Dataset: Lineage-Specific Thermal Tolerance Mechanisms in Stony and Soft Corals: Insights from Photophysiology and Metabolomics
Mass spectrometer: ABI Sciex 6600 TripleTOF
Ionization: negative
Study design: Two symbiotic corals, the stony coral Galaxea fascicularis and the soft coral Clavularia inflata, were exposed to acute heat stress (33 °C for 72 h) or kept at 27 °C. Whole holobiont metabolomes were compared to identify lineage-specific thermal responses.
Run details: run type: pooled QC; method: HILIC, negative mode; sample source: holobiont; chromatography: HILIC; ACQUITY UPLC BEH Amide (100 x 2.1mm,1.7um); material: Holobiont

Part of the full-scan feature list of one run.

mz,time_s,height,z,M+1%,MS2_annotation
836.536,35,1.7e5,-,-,
658.465,35,1.5e5,1,38,
241.045,35,1.4e5,-,-,
353.095,35,1.3e5,-,-,
630.435,35,1.2e5,1,40,
338.052,35,1.2e5,-,-,
297.134,35,1.1e5,-,-,
110.975,35,1.0e5,-,-,
142.049,35,9.5e4,-,-,
572.194,35,8.6e4,-,-,
439.142,35,8.0e4,-,-,
577.171,35,6.2e4,-,-,
291.060,35,5.7e4,-,-,
619.212,35,5.6e4,-,-,
219.076,35,5.1e4,-,-,
253.044,35,4.6e4,-,-,
294.071,35,3.3e6,1,17,
242.066,35,1.8e6,1,13,C10H12NO6-
789.548,35,5.0e5,1,50,
632.450,35,4.5e5,1,38,
138.055,35,3.9e5,-,-,
550.198,35,2.9e5,-,-,
660.480,35,2.8e5,1,36,
212.055,35,2.7e5,-,-,
120.008,35,2.6e5,-,-,
787.532,35,2.3e5,1,48,
280.055,35,2.1e5,-,-,
213.062,35,1.4e5,-,-,
210.058,35,1.2e5,-,-,
406.121,35,1.1e5,-,-,
124.039,35,1.1e5,-,-,
220.060,35,9.4e4,-,-,
150.055,35,7.7e4,-,-,
149.034,35,7.6e4,-,-,
371.186,35,7.3e4,-,-,
168.028,35,6.9e4,-,-,
391.126,35,6.6e4,-,-,
171.011,35,6.4e4,-,-,
689.364,35,6.2e4,-,-,
201.065,35,6.2e4,-,-,
